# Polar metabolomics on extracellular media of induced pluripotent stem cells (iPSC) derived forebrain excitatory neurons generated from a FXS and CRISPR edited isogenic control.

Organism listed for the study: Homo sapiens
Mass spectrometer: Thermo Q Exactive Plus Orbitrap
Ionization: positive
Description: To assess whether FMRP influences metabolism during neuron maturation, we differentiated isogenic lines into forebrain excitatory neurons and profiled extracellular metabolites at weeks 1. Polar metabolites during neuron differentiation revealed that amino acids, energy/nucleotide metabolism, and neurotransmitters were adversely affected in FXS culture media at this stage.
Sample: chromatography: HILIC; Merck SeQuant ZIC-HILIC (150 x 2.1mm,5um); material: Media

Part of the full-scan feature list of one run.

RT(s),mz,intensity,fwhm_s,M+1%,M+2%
901,184.170,2.1e4,10,-,-
901,119.040,2.1e4,15,-,-
901,275.091,2.1e4,15,-,-
901,196.170,2.1e4,9,-,-
902,211.200,2.6e4,57,-,-
902,223.119,2.3e4,38,-,-
902,93.045,2.2e4,12,-,-
902,234.149,2.2e4,6,-,-
902,119.093,2.0e4,57,-,-
904,111.056,2.2e5,33,8,-
904,219.983,2.8e4,10,-,-
905,146.137,2.4e4,26,-,-
907,259.891,2.4e4,13,-,-
907,159.157,1.9e4,15,-,-
907,257.930,1.7e4,22,-,-
908,168.946,2.1e4,16,-,-
908,175.123,1.8e4,22,-,-
908,156.080,1.7e4,9,-,-
908,229.235,1.6e4,9,-,-
910,190.134,2.7e4,7,-,-
910,269.247,1.6e4,13,-,-
911,263.146,2.7e4,38,-,-
911,110.097,2.2e4,16,-,-
911,134.081,2.1e4,28,-,-
911,237.909,2.0e4,12,-,-
911,238.943,1.9e4,6,-,-
913,178.086,2.8e4,61,-,-
913,153.066,2.4e4,41,-,-
913,251.070,2.1e4,16,-,-
913,221.931,1.6e4,10,-,-
914,155.107,2.6e4,32,-,-
914,261.946,2.5e4,19,-,-
914,149.082,2.5e4,51,-,-
914,212.986,2.1e4,45,-,-
914,179.118,2.0e4,12,-,-
914,374.903,1.9e4,10,-,-
916,120.091,4.0e4,36,-,-
916,180.138,3.1e4,32,-,-
916,162.076,2.8e4,80,-,-
916,260.925,2.3e4,23,-,-
916,116.127,2.3e4,13,-,-
916,112.059,1.8e4,12,-,-
916,235.181,1.5e4,12,-,-
916,187.108,1.4e4,7,-,-
917,104.071,3.3e5,23,6,-
917,291.069,2.3e4,36,-,-
917,159.100,2.2e4,28,-,-
917,130.032,1.7e4,9,-,-
918,212.105,4.1e4,13,-,-
918,133.086,2.3e4,20,-,-
920,120.092,3.7e4,13,-,-
920,196.133,2.8e4,74,-,-
920,227.200,2.2e4,26,-,-
920,154.053,2.0e4,10,-,-
920,225.196,2.0e4,16,-,-
920,84.064,1.9e4,16,-,-
920,216.123,1.8e4,15,-,-
921,373.322,2.6e4,80,-,-
921,185.128,2.4e4,32,-,-
921,243.913,2.2e4,19,-,-
921,128.090,1.7e4,20,-,-
921,97.065,1.7e4,15,-,-
923,282.933,2.8e4,58,-,-
923,275.175,2.6e4,25,-,-
923,113.035,2.0e4,12,-,-
923,209.165,2.0e4,28,-,-
924,212.105,4.7e4,20,-,-
924,74.077,2.9e4,29,-,-
924,165.102,2.7e4,51,-,-
924,140.071,2.6e4,16,-,-
924,219.983,2.5e4,51,-,-
924,259.891,2.3e4,12,-,-
924,238.898,2.0e4,9,-,-
924,158.093,1.6e4,12,-,-
926,185.117,2.1e4,13,-,-
926,212.165,1.9e4,15,-,-
926,146.092,1.9e4,10,-,-
926,113.091,1.8e4,15,-,-
927,174.112,2.7e4,58,-,-
927,269.247,2.4e4,10,-,-
927,235.080,2.1e4,16,-,-
929,118.082,7.0e4,45,-,-
929,219.989,2.3e4,7,-,-
929,126.103,2.2e4,19,-,-
929,165.071,2.0e4,10,-,-
930,113.060,4.0e4,39,-,-
930,118.099,2.4e4,15,-,-
930,183.102,2.3e4,33,-,-
932,76.104,1.9e4,32,-,-
933,238.943,2.3e4,19,-,-
933,182.118,2.2e4,10,-,-
933,187.108,2.2e4,13,-,-
933,224.881,2.1e4,25,-,-
934,212.033,2.5e4,23,-,-
934,274.057,2.1e4,7,-,-
936,140.069,3.5e4,89,-,-
936,275.175,2.7e4,9,-,-
936,220.925,2.6e4,12,-,-
936,188.092,2.1e4,17,-,-
936,145.108,2.0e4,16,-,-
936,159.076,1.8e4,12,-,-
937,300.645,3.1e4,33,-,-
937,251.070,2.5e4,22,-,-
937,196.170,1.9e4,12,-,-
937,113.110,1.9e4,12,-,-
939,146.154,2.4e4,36,-,-
939,238.898,2.0e4,7,-,-
940,238.180,2.8e4,116,-,-
940,168.946,2.0e4,15,-,-
940,164.120,1.9e4,9,-,-
942,222.966,2.6e4,91,-,-
942,227.102,2.6e4,90,-,-
942,190.134,2.2e4,26,-,-
943,118.083,7.4e4,17,-,-
943,74.091,6.4e4,25,-,-
943,120.091,5.3e4,6,-,-
943,358.233,3.5e4,62,-,-
943,148.087,3.0e4,15,-,-
943,118.074,3.0e4,12,-,-
943,140.070,2.6e4,22,-,-
943,177.127,2.3e4,17,-,-
943,153.066,2.1e4,16,-,-
943,194.940,2.0e4,19,-,-
943,111.075,1.9e4,16,-,-
945,138.103,2.4e4,33,-,-
946,195.138,2.7e4,74,-,-
946,684.202,2.1e4,25,-,-
946,251.200,2.0e4,41,-,-
946,158.093,1.7e4,13,-,-
946,240.170,1.6e4,7,-,-
947,74.077,2.5e4,12,-,-
947,154.098,2.4e4,76,-,-
949,162.076,2.7e4,52,-,-
949,156.150,2.5e4,19,-,-
949,275.091,2.1e4,15,-,-
949,181.097,2.1e4,38,-,-
949,118.099,1.8e4,7,-,-
949,212.986,1.7e4,9,-,-
950,162.091,2.4e4,12,-,-
950,186.912,2.1e4,13,-,-
950,188.107,2.0e4,22,-,-
950,136.112,1.9e4,10,-,-
952,218.949,2.9e4,25,-,-
952,88.079,2.8e4,13,-,-
952,237.196,2.7e4,67,-,-
952,212.033,2.2e4,16,-,-
952,181.122,2.2e4,46,-,-
952,113.091,1.9e4,20,-,-
952,155.107,1.7e4,20,-,-
953,143.011,2.4e4,9,-,-
953,134.060,2.0e4,10,-,-
953,220.170,2.0e4,6,-,-
955,212.084,4.8e4,20,-,-
955,212.165,2.9e4,44,-,-
955,168.946,2.1e4,9,-,-
956,120.090,3.4e4,13,-,-
956,326.280,2.0e4,32,-,-
956,141.091,1.9e4,12,-,-
956,314.269,1.8e4,12,-,-
958,129.070,1.8e4,16,-,-
958,147.055,1.7e4,13,-,-
959,194.940,2.5e4,25,-,-
959,223.119,2.2e4,22,-,-
959,176.107,1.8e4,12,-,-
959,213.216,1.7e4,22,-,-
959,140.070,1.7e4,15,-,-
961,238.898,2.0e4,15,-,-
961,291.068,1.9e4,15,-,-
961,185.117,1.8e4,12,-,-
962,212.106,5.0e4,35,-,-
962,94.046,2.0e4,22,-,-
962,187.144,1.9e4,16,-,-
962,145.076,1.7e4,12,-,-
963,211.952,2.7e4,65,-,-
963,180.138,2.5e4,23,-,-
963,328.223,2.4e4,10,-,-
963,126.128,2.1e4,33,-,-
963,290.034,1.9e4,20,-,-
963,89.073,1.9e4,22,-,-
963,111.075,1.6e4,15,-,-
965,230.175,1.9e4,7,-,-
966,74.095,1.1e5,10,-,-
966,140.986,2.6e4,22,-,-
966,141.983,2.4e4,20,-,-
966,154.098,2.2e4,12,-,-
966,216.123,1.8e4,19,-,-
968,182.118,2.5e4,20,-,-
968,199.170,2.1e4,23,-,-
968,196.170,2.1e4,17,-,-
969,89.108,2.0e5,100,-,-
969,174.112,2.4e4,7,-,-
969,170.093,2.2e4,20,-,-
971,154.948,2.3e4,9,-,-
971,227.200,2.2e4,36,-,-
971,175.131,2.2e4,23,-,-
971,190.134,1.6e4,12,-,-
971,221.017,1.6e4,13,-,-
972,212.086,4.5e4,16,-,-
972,238.898,2.6e4,12,-,-
972,118.075,2.6e4,7,-,-
974,206.190,3.0e4,19,-,-
974,146.137,2.2e4,12,-,-
974,115.054,1.9e4,36,-,-
975,374.903,2.2e4,44,-,-
975,120.056,2.1e4,15,-,-
977,188.107,2.1e4,17,-,-
977,164.120,2.1e4,16,-,-
979,238.180,2.5e4,16,-,-
981,314.269,2.8e4,17,-,-
982,278.202,2.0e4,12,-,-
982,220.170,1.7e4,19,-,-
